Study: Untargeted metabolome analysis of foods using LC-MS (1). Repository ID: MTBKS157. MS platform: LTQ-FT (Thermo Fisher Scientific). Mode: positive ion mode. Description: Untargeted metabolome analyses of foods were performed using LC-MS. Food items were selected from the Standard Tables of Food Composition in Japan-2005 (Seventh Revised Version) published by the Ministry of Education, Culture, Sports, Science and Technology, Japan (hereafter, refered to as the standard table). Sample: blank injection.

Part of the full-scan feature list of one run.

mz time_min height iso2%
552.423 55.95 3.5e3 -
460.367 56.03 2.5e3 -
325.210 56.06 2.3e3 -
394.603 56.09 3.1e3 -
460.371 56.09 2.6e3 -
613.802 56.33 4.8e3 -
552.414 56.41 3.9e3 -
424.935 56.41 3.4e3 -
198.185 56.41 2.8e3 -
613.842 56.45 2.9e3 -
613.832 56.52 5.7e3 -
552.450 56.52 3.9e3 -
249.206 56.52 3.5e3 -
424.961 56.52 3.0e3 -
424.967 56.55 3.1e3 -
394.612 56.55 2.8e3 -
424.954 56.66 3.7e3 -
394.603 56.66 3.5e3 -
460.366 56.66 2.6e3 -
920.705 56.66 2.5e3 -
502.220 56.66 2.4e3 -
266.232 56.69 2.6e3 -
613.789 56.73 5.6e3 -
690.509 56.73 5.5e3 -
424.935 56.73 2.9e3 -
552.425 56.77 2.7e3 -
394.595 56.80 3.5e3 -
424.948 56.80 3.4e3 -
460.359 56.80 2.7e3 -
502.211 56.80 2.3e3 -
552.429 56.84 4.1e3 -
378.248 56.84 2.3e3 -
613.830 56.88 4.8e3 -
613.821 56.91 5.7e3 -
424.949 56.95 2.5e3 -
394.581 56.99 3.5e3 -
424.933 56.99 3.4e3 -
552.418 57.02 4.4e3 -
394.587 57.02 3.2e3 -
460.352 57.02 2.5e3 -
789.164 57.06 4.7e3 -
552.448 57.10 4.0e3 -
424.961 57.10 3.7e3 -
378.248 57.10 2.4e3 -
392.287 57.14 5.1e3 -
789.210 57.14 4.8e3 -
690.523 57.17 5.7e3 -
249.206 57.21 3.1e3 -
789.180 57.25 4.9e3 -
424.952 57.29 3.5e3 -
394.597 57.29 3.3e3 -
460.363 57.29 2.9e3 -
502.214 57.29 2.5e3 -
690.519 57.36 5.2e3 -
613.833 57.39 4.7e3 -
789.210 57.39 2.6e3 -
690.556 57.46 5.8e3 -
424.964 57.46 3.2e3 -
325.210 57.46 2.3e3 -
394.601 57.53 3.5e3 -
1381.048 57.57 3.3e3 -
690.526 57.64 5.1e3 -
613.804 57.64 4.9e3 -
424.945 57.64 2.9e3 -
394.591 57.64 2.7e3 -
392.287 57.67 3.4e3 -
249.206 57.71 3.8e3 -
613.851 57.75 4.9e3 -
690.580 57.75 4.8e3 -
424.974 57.75 2.3e3 -
552.439 57.82 3.9e3 -
394.606 57.82 3.3e3 -
424.958 57.82 3.1e3 -
460.372 57.82 2.5e3 -
789.195 57.86 4.7e3 -
552.445 57.86 4.1e3 -
424.962 57.86 3.0e3 -
394.609 57.86 2.9e3 -
198.185 57.96 3.4e3 -
613.815 58.04 5.2e3 -
789.184 58.04 3.7e3 -
424.933 58.18 2.8e3 -
690.509 58.22 6.0e3 -
552.415 58.22 3.9e3 -
613.817 58.25 3.8e3 -
789.167 58.32 4.3e3 -
552.425 58.32 4.2e3 -
424.945 58.32 3.5e3 -
920.686 58.32 2.6e3 -
460.358 58.36 2.4e3 -
690.533 58.43 5.8e3 -
325.210 58.43 2.4e3 -
552.428 58.47 3.4e3 -
266.232 58.50 2.3e3 -
552.400 58.54 3.1e3 -
690.498 58.58 5.4e3 -
424.928 58.58 3.0e3 -
360.238 58.58 2.5e3 -
613.781 58.65 5.9e3 -
789.137 58.65 4.4e3 -
394.578 58.65 3.0e3 -
552.411 58.69 3.8e3 -
249.206 58.69 3.2e3 -
424.935 58.69 3.2e3 -
789.187 58.77 3.1e3 -
613.773 58.84 4.8e3 -
424.925 58.84 3.1e3 -
394.573 58.84 2.9e3 -
552.426 58.91 4.3e3 -
613.815 58.91 3.5e3 -
424.953 58.91 2.6e3 -
920.689 58.91 2.4e3 -
424.945 58.94 3.4e3 -
460.356 58.94 2.6e3 -
502.206 58.94 2.4e3 -
325.210 58.94 2.3e3 -
440.267 58.98 2.5e3 -
552.410 59.05 4.6e3 -
378.248 59.05 4.0e3 -
1104.797 59.09 2.5e3 -
325.210 59.12 2.4e3 -
394.586 59.16 4.1e3 -
460.348 59.16 3.1e3 -
502.197 59.16 2.7e3 -
394.581 59.23 2.3e3 -
552.416 59.34 4.3e3 -
424.937 59.34 3.7e3 -
789.164 59.45 4.7e3 -
552.421 59.45 4.3e3 -
424.941 59.45 3.7e3 -
394.592 59.45 3.3e3 -
460.353 59.45 2.4e3 -
266.232 59.52 2.5e3 -
1104.812 59.52 2.4e3 -
249.206 59.55 3.3e3 -
440.267 59.55 2.6e3 -
690.498 59.59 2.4e3 -
690.511 59.62 5.4e3 -
613.790 59.62 5.0e3 -
789.156 59.62 4.0e3 -
422.256 59.73 2.5e3 -
325.210 59.76 2.6e3 -
249.206 59.80 3.4e3 -
424.948 59.80 2.9e3 -
1380.998 59.83 3.2e3 -
690.512 59.87 4.8e3 -
392.287 59.87 4.5e3 -
613.790 59.87 4.4e3 -
789.171 59.94 4.4e3 -
690.548 60.01 5.6e3 -
613.823 60.01 5.1e3 -
789.194 60.01 3.9e3 -
394.605 60.01 3.2e3 -
1381.048 60.01 2.9e3 -
1104.825 60.05 2.4e3 -
552.441 60.08 3.4e3 -
424.959 60.08 3.1e3 -
266.232 60.08 2.3e3 -
552.430 60.19 4.6e3 -
394.594 60.19 3.3e3 -
424.947 60.19 3.2e3 -
460.359 60.19 2.3e3 -
424.933 60.26 3.3e3 -
394.584 60.26 3.1e3 -
789.166 60.30 4.3e3 -
424.939 60.30 2.8e3 -
552.433 60.37 4.6e3 -
394.599 60.37 3.8e3 -
424.951 60.37 3.7e3 -
1381.012 60.37 3.3e3 -
460.364 60.37 2.8e3 -
502.211 60.37 2.7e3 -
552.407 60.43 4.0e3 -
440.267 60.43 2.8e3 -
424.926 60.47 3.8e3 -
394.584 60.47 2.7e3 -
396.259 60.47 2.5e3 -
552.398 60.50 4.0e3 -
460.336 60.50 2.4e3 -
613.789 60.54 6.0e3 -
394.580 60.54 2.9e3 -
502.197 60.54 2.3e3 -
460.347 60.54 2.3e3 -
424.954 60.61 3.5e3 -
360.238 60.61 2.6e3 -
357.245 60.69 2.4e3 -
613.797 60.72 6.0e3 -
613.821 60.75 4.5e3 -
364.269 60.75 2.7e3 -
789.165 60.79 4.4e3 -
394.591 60.79 3.3e3 -
552.450 60.93 3.6e3 -
249.206 60.93 3.3e3 -
1381.055 60.93 2.9e3 -
394.607 60.97 2.8e3 -
690.537 61.04 3.4e3 -
394.593 61.04 2.6e3 -
552.413 61.25 4.2e3 -
1380.977 61.25 3.1e3 -
422.256 61.25 2.6e3 -
789.153 61.28 5.2e3 -
424.936 61.28 3.7e3 -
394.583 61.28 3.5e3 -
440.267 61.28 3.4e3 -
343.266 61.28 2.8e3 -
502.195 61.28 2.7e3 -
460.346 61.28 2.6e3 -
1104.795 61.28 2.3e3 -
360.238 61.35 3.3e3 -
396.259 61.38 2.7e3 -
392.227 61.38 2.6e3 -
394.588 61.42 2.8e3 -
357.245 61.42 2.4e3 -
266.232 61.48 2.4e3 -
613.811 61.51 5.9e3 -
552.432 61.51 3.8e3 -
424.949 61.51 3.0e3 -
394.598 61.51 3.0e3 -
502.213 61.51 2.3e3 -
690.538 61.55 6.0e3 -
789.183 61.55 4.5e3 -
249.206 61.58 3.5e3 -
1381.022 61.58 3.0e3 -
920.705 61.58 2.4e3 -
690.527 61.64 5.5e3 -
613.790 61.64 2.6e3 -
613.802 61.68 5.4e3 -
789.168 61.68 4.2e3 -
552.423 61.68 3.8e3 -
394.593 61.68 3.0e3 -
424.943 61.68 2.7e3 -
460.355 61.68 2.3e3 -
249.206 61.71 3.4e3 -
392.264 61.71 2.5e3 -
613.836 61.74 5.6e3 -
552.454 61.74 3.3e3 -
424.970 61.74 2.8e3 -
266.232 61.74 2.4e3 -
920.739 61.74 2.3e3 -
690.573 61.77 3.2e3 -
613.845 61.77 2.9e3 -
422.256 61.77 2.6e3 -
613.826 61.80 5.5e3 -
690.552 61.80 5.4e3 -
392.287 61.80 3.7e3 -
552.446 61.80 3.5e3 -
424.953 61.84 3.7e3 -
325.210 61.84 2.4e3 -
789.195 61.87 4.2e3 -
357.245 61.87 2.9e3 -
394.606 61.87 2.4e3 -
552.428 61.90 3.2e3 -
249.206 61.94 3.0e3 -
789.182 62.01 4.5e3 -
552.435 62.01 4.4e3 -
394.600 62.01 3.6e3 -
460.364 62.01 2.7e3 -
1104.837 62.01 2.5e3 -
502.215 62.01 2.4e3 -
920.704 62.01 2.3e3 -
789.160 62.04 4.2e3 -
396.259 62.04 3.0e3 -
552.414 62.04 2.8e3 -
613.798 62.08 5.8e3 -
690.520 62.08 5.8e3 -
394.585 62.18 2.8e3 -
690.508 62.21 5.6e3 -
613.788 62.21 5.1e3 -
789.147 62.21 4.0e3 -
249.206 62.21 3.8e3 -
364.269 62.21 2.8e3 -
424.936 62.21 2.6e3 -
789.170 62.27 3.2e3 -
1104.812 62.27 2.4e3 -
613.825 62.31 4.7e3 -
440.267 62.34 4.2e3 -
394.611 62.34 2.3e3 -
789.213 62.38 4.9e3 -
552.458 62.38 4.5e3 -
422.256 62.38 2.4e3 -
502.235 62.38 2.3e3 -
1104.881 62.41 2.6e3 -
343.266 62.44 3.2e3 -
789.192 62.48 4.5e3 -
424.956 62.48 3.4e3 -
325.201 62.48 2.5e3 -
552.435 62.51 4.0e3 -
394.600 62.51 3.6e3 -
460.364 62.51 2.6e3 -
426.288 62.51 2.3e3 -
396.259 62.54 3.1e3 -
373.240 62.54 2.3e3 -
244.190 62.60 5.8e3 -
360.238 62.60 3.1e3 -
392.287 62.64 3.6e3 -
424.947 62.74 3.0e3 -
198.185 62.74 2.8e3 -
920.685 62.74 2.4e3 -
346.258 62.77 2.3e3 -
613.786 62.80 5.9e3 -
690.502 62.80 5.5e3 -
789.141 62.80 4.3e3 -
552.404 62.80 3.3e3 -
424.933 62.80 3.3e3 -
394.579 62.80 2.9e3 -
460.340 62.80 2.4e3 -
392.264 62.80 2.4e3 -
613.822 62.87 3.3e3 -
424.954 62.87 2.5e3 -
357.245 62.90 3.5e3 -
364.269 62.90 2.7e3 -
613.797 62.94 5.9e3 -
789.160 62.94 4.7e3 -
552.412 62.94 3.9e3 -
394.588 62.94 3.3e3 -
424.940 62.94 3.2e3 -
1380.980 62.94 3.1e3 -
502.198 62.94 2.3e3 -
346.258 62.94 2.3e3 -
460.352 62.97 2.6e3 -
1104.800 63.00 2.4e3 -
334.186 63.00 2.3e3 -
394.598 63.04 3.3e3 -
394.586 63.10 2.9e3 -
424.936 63.10 2.9e3 -
266.232 63.10 2.5e3 -
325.210 63.10 2.3e3 -
460.345 63.10 2.3e3 -
552.418 63.13 3.9e3 -
422.256 63.13 2.4e3 -
1104.811 63.17 2.6e3 -
249.206 63.20 3.7e3 -
460.357 63.20 2.5e3 -
396.259 63.23 2.7e3 -
789.190 63.27 5.0e3 -
424.959 63.27 3.7e3 -
1381.031 63.27 3.1e3 -
613.813 63.30 5.7e3 -
552.445 63.30 3.4e3 -
920.716 63.30 2.7e3 -
346.258 63.30 2.4e3 -
364.269 63.37 2.6e3 -
394.588 63.44 3.2e3 -
502.199 63.44 2.7e3 -
343.266 63.47 2.8e3 -
360.238 63.51 3.2e3 -
789.174 63.54 4.6e3 -
396.259 63.54 3.4e3 -
359.261 63.58 2.5e3 -
613.787 63.61 5.8e3 -
424.932 63.61 3.4e3 -
394.578 63.61 3.3e3 -
460.345 63.61 2.6e3 -
424.952 63.65 3.7e3 -
357.245 63.65 2.8e3 -
460.363 63.65 2.8e3 -
920.698 63.65 2.6e3 -
502.216 63.65 2.4e3 -
1381.009 63.75 3.1e3 -
422.256 63.78 2.3e3 -
690.509 63.81 5.1e3 -
364.269 63.81 3.2e3 -
1104.792 63.81 2.3e3 -
460.353 63.85 2.5e3 -
343.266 63.85 2.5e3 -
424.946 63.88 2.9e3 -
613.779 63.91 3.8e3 -
690.499 63.91 3.4e3 -
408.277 63.91 2.9e3 -
355.229 63.91 2.3e3 -
394.588 63.94 3.4e3 -
613.799 63.98 5.8e3 -
789.159 63.98 4.3e3 -
552.421 64.01 4.1e3 -
1104.818 64.01 2.5e3 -
346.258 64.04 2.7e3 -
341.250 64.04 2.5e3 -
394.596 64.08 3.3e3 -
424.949 64.08 3.1e3 -
343.266 64.08 2.9e3 -
552.443 64.14 4.2e3 -
424.958 64.14 3.5e3 -
460.370 64.14 2.6e3 -
325.201 64.14 2.5e3 -
789.183 64.21 4.7e3 -
394.598 64.21 3.7e3 -
424.952 64.21 3.3e3 -
920.705 64.21 2.5e3 -
266.232 64.21 2.4e3 -
552.434 64.24 4.8e3 -
440.267 64.24 3.6e3 -
460.363 64.24 3.1e3 -
502.214 64.24 2.4e3 -
422.256 64.24 2.3e3 -
198.185 64.31 2.7e3 -
552.425 64.34 4.3e3 -
394.592 64.34 3.5e3 -
396.259 64.34 3.2e3 -
502.206 64.34 2.8e3 -
460.356 64.34 2.7e3 -
